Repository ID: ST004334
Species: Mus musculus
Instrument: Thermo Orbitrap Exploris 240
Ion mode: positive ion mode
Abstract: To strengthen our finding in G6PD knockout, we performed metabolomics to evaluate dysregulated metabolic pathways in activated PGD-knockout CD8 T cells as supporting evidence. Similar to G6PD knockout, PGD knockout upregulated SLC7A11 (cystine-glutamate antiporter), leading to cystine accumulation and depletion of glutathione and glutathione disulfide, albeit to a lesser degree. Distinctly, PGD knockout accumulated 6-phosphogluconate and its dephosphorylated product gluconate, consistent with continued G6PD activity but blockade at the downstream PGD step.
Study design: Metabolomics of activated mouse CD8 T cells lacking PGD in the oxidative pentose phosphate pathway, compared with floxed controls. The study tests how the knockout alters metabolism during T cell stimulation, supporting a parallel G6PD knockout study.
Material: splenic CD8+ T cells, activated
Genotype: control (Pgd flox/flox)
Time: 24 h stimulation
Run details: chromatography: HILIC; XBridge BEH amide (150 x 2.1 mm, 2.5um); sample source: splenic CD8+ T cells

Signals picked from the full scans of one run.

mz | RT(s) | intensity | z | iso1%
195.123 | 540 | 2.6e6 | - | -
179.035 | 552 | 9.1e5 | - | -
132.102 | 561 | 2.2e7 | 1 | 0
150.058 | 561 | 1.5e6 | - | -
133.105 | 561 | 1.5e6 | - | -
179.035 | 561 | 1.1e6 | - | -
150.058 | 566 | 1.7e6 | - | -
179.035 | 566 | 1.1e6 | 1 | 4
218.139 | 574 | 1.7e6 | 1 | 10
150.058 | 575 | 2.6e6 | 1 | 4
176.139 | 575 | 1.2e6 | - | -
134.117 | 575 | 8.4e5 | - | -
150.058 | 579 | 2.6e6 | - | -
195.123 | 584 | 2.0e6 | - | -
132.102 | 586 | 3.5e6 | - | -
134.118 | 589 | 1.1e6 | 1 | 4
132.102 | 590 | 2.7e6 | - | -
176.139 | 596 | 9.4e6 | 1 | 8
132.102 | 598 | 1.4e6 | - | -
281.074 | 601 | 1.1e6 | 1 | 10
182.081 | 605 | 2.3e6 | - | -
152.032 | 605 | 1.3e6 | 1 | 3
203.053 | 609 | 9.6e5 | 1 | 4
179.035 | 613 | 1.0e6 | - | -
182.081 | 616 | 2.5e6 | 1 | 10
126.022 | 624 | 1.5e7 | - | -
144.982 | 624 | 1.0e6 | - | -
335.106 | 625 | 2.2e6 | 1 | 17
148.004 | 627 | 8.1e5 | - | -
198.025 | 631 | 5.7e6 | 1 | 5
184.072 | 631 | 1.2e6 | 1 | 7
353.084 | 631 | 9.8e5 | 1 | 12
126.022 | 632 | 4.6e7 | 1 | 2
251.036 | 632 | 8.4e6 | 1 | 4
376.051 | 632 | 1.9e6 | 1 | 6
228.098 | 632 | 1.8e6 | 1 | 9
501.066 | 632 | 1.2e6 | 1 | 10
148.004 | 632 | 1.1e6 | 1 | 2
300.202 | 634 | 1.2e6 | 1 | 11
205.126 | 647 | 1.5e6 | - | -
157.083 | 647 | 1.3e6 | 1 | 6
229.154 | 647 | 1.1e6 | 1 | 10
144.982 | 647 | 8.9e5 | - | -
144.982 | 655 | 9.2e5 | - | -
204.123 | 658 | 2.5e7 | 1 | 10
300.201 | 660 | 1.3e6 | - | -
204.123 | 661 | 2.6e7 | - | -
195.123 | 661 | 4.2e6 | - | -
206.129 | 661 | 1.1e6 | 1 | 5
256.175 | 662 | 8.3e5 | 1 | 9
205.067 | 664 | 8.8e6 | 1 | 6
195.122 | 666 | 4.1e6 | - | -
203.052 | 669 | 3.7e6 | 1 | 6
205.063 | 670 | 7.9e5 | - | -
144.982 | 671 | 8.3e5 | - | -
198.097 | 680 | 1.0e6 | 1 | 4
174.123 | 682 | 9.7e5 | 1 | 5
205.060 | 684 | 7.8e5 | - | -
239.149 | 697 | 3.0e6 | - | -
204.134 | 697 | 1.7e6 | 1 | 7
199.044 | 701 | 9.3e5 | 1 | 2
157.083 | 721 | 1.7e6 | - | -
239.149 | 726 | 2.8e6 | - | -
144.982 | 734 | 1.2e6 | - | -
157.083 | 736 | 2.2e6 | 1 | 6
132.066 | 750 | 1.7e7 | - | -
194.102 | 750 | 1.3e6 | - | -
151.096 | 750 | 8.3e5 | - | -
132.067 | 753 | 1.9e7 | 1 | 5
242.077 | 753 | 8.9e5 | 1 | 8
132.068 | 754 | 2.4e7 | 1 | 4
132.069 | 756 | 3.3e7 | - | -
195.123 | 756 | 4.4e6 | - | -
133.080 | 756 | 1.6e6 | - | -
132.071 | 757 | 1.9e7 | 1 | 0
132.072 | 759 | 3.7e7 | 1 | 0
132.073 | 760 | 4.1e7 | 1 | 0
132.068 | 760 | 9.0e6 | - | -
132.080 | 762 | 9.9e5 | 1 | 10
263.146 | 764 | 9.2e5 | 1 | 8
132.075 | 766 | 6.4e7 | 1 | 4
151.096 | 766 | 8.2e5 | - | -
132.075 | 767 | 6.0e7 | 1 | 5
195.123 | 767 | 4.6e6 | - | -
132.072 | 770 | 2.4e7 | - | -
132.067 | 772 | 2.1e7 | - | -
162.112 | 773 | 4.2e7 | 1 | 8
194.102 | 773 | 2.2e6 | 1 | 7
146.092 | 773 | 1.3e6 | - | -
175.108 | 773 | 8.7e5 | 1 | 6
151.096 | 773 | 8.7e5 | - | -
132.066 | 776 | 2.0e7 | 1 | 5
384.089 | 776 | 1.1e6 | 1 | 13
203.139 | 776 | 1.1e6 | 1 | 8
344.228 | 776 | 8.9e5 | 1 | 15
157.084 | 776 | 8.0e5 | - | -
162.112 | 777 | 5.5e7 | 1 | 8
194.102 | 777 | 2.2e6 | 1 | 7
300.202 | 777 | 1.6e6 | - | -
256.175 | 777 | 1.0e6 | - | -
176.092 | 777 | 1.0e6 | 1 | 6
129.066 | 778 | 2.2e6 | 1 | 8
146.092 | 778 | 2.0e6 | 1 | 5
161.092 | 778 | 9.5e5 | 1 | 6
239.149 | 781 | 3.8e6 | - | -
355.011 | 781 | 2.6e6 | 1 | 11
359.007 | 781 | 9.8e5 | 1 | 11
129.066 | 782 | 4.7e6 | 1 | 4
169.058 | 782 | 1.3e6 | - | -
148.060 | 785 | 5.0e7 | 1 | 6
130.050 | 785 | 3.3e7 | 1 | 6
170.092 | 785 | 1.5e6 | 1 | 6
147.076 | 786 | 4.2e7 | - | -
133.061 | 787 | 2.8e6 | 1 | 4
169.058 | 790 | 2.3e6 | 1 | 5
148.079 | 790 | 2.1e6 | 1 | 2
133.061 | 791 | 3.0e6 | 1 | 3
134.045 | 791 | 2.0e6 | - | -
133.061 | 792 | 2.8e6 | 1 | 4
203.114 | 794 | 5.0e6 | 1 | 7
134.045 | 795 | 4.3e6 | - | -
249.986 | 796 | 2.4e6 | 1 | 6
229.155 | 796 | 1.3e6 | 1 | 10
306.075 | 798 | 1.8e6 | 1 | 10
146.118 | 798 | 1.2e6 | 1 | 13
177.033 | 798 | 1.2e6 | 1 | 3
608.089 | 798 | 9.9e5 | 1 | 38
146.118 | 802 | 4.9e6 | 1 | 3
216.063 | 802 | 1.5e6 | 1 | 5
176.103 | 802 | 8.2e5 | - | -
336.087 | 803 | 2.0e6 | 1 | 7
258.110 | 804 | 1.0e8 | 1 | 9
135.102 | 804 | 1.0e6 | 1 | 8
280.092 | 805 | 8.3e5 | 1 | 11
176.103 | 807 | 2.0e6 | 1 | 6
144.982 | 807 | 1.6e6 | 1 | 4
159.076 | 807 | 1.3e6 | 1 | 5
315.080 | 807 | 1.2e6 | 1 | 9
331.045 | 807 | 1.1e6 | 1 | 9
584.089 | 807 | 9.9e5 | 1 | 38
160.133 | 808 | 5.9e6 | 1 | 9
161.092 | 808 | 1.9e6 | 1 | 6
175.108 | 810 | 7.9e5 | 1 | 4
664.116 | 812 | 2.5e6 | 1 | 34
198.089 | 812 | 2.2e6 | 1 | 4
132.066 | 813 | 1.0e6 | - | -
130.050 | 815 | 1.7e6 | - | -
144.982 | 816 | 1.6e6 | - | -
241.031 | 816 | 1.4e6 | - | -
148.060 | 819 | 1.1e6 | - | -
508.002 | 824 | 1.1e7 | 1 | 26
427.095 | 824 | 2.2e6 | 1 | 15
186.016 | 824 | 2.1e6 | 1 | 2
483.015 | 824 | 1.6e6 | 1 | 13
613.159 | 824 | 1.6e6 | 1 | 24
170.057 | 825 | 2.6e7 | 1 | 4
669.079 | 825 | 2.0e6 | 1 | 24
502.002 | 826 | 3.1e6 | 1 | 29
247.094 | 826 | 1.5e6 | 1 | 21
339.108 | 826 | 1.0e6 | 1 | 8
135.102 | 826 | 9.3e5 | 1 | 5
484.976 | 827 | 1.7e6 | 1 | 29
195.123 | 829 | 5.3e6 | - | -
483.992 | 829 | 1.4e6 | 1 | 20
151.096 | 829 | 1.1e6 | - | -
156.042 | 830 | 1.2e6 | 1 | 2
130.050 | 833 | 8.4e5 | - | -
151.097 | 836 | 1.1e6 | - | -
135.102 | 838 | 9.3e5 | - | -
184.073 | 842 | 2.0e8 | 1 | 6
367.139 | 842 | 9.9e6 | 1 | 10
286.087 | 842 | 1.8e6 | 1 | 7
206.055 | 842 | 1.8e6 | 1 | 5
427.106 | 842 | 7.9e5 | 1 | 8
262.051 | 843 | 5.4e6 | 1 | 5
135.102 | 847 | 9.1e5 | 1 | 7
144.982 | 851 | 1.3e6 | - | -
195.123 | 856 | 5.1e6 | 1 | 9
176.875 | 874 | 4.1e6 | - | -
189.052 | 874 | 1.2e6 | - | -
136.940 | 874 | 8.9e5 | - | -
178.873 | 874 | 8.8e5 | - | -
173.058 | 876 | 1.6e6 | 1 | 5
136.940 | 879 | 3.6e6 | - | -
189.052 | 879 | 1.3e6 | - | -
176.875 | 891 | 1.9e7 | - | -
136.940 | 891 | 8.6e6 | - | -
178.873 | 891 | 4.2e6 | - | -
174.896 | 891 | 1.1e6 | - | -
160.901 | 891 | 8.8e5 | - | -
233.078 | 895 | 5.2e6 | 1 | 9
212.852 | 895 | 1.4e6 | - | -
138.938 | 895 | 1.4e6 | 1 | 2
277.105 | 896 | 4.3e6 | 1 | 11
314.787 | 896 | 1.5e6 | 1 | 2
176.875 | 898 | 2.0e7 | 1 | 1
232.842 | 898 | 1.8e6 | 1 | 1
321.131 | 899 | 2.0e6 | 1 | 14
138.938 | 899 | 1.4e6 | 1 | 2
173.058 | 899 | 9.4e5 | - | -
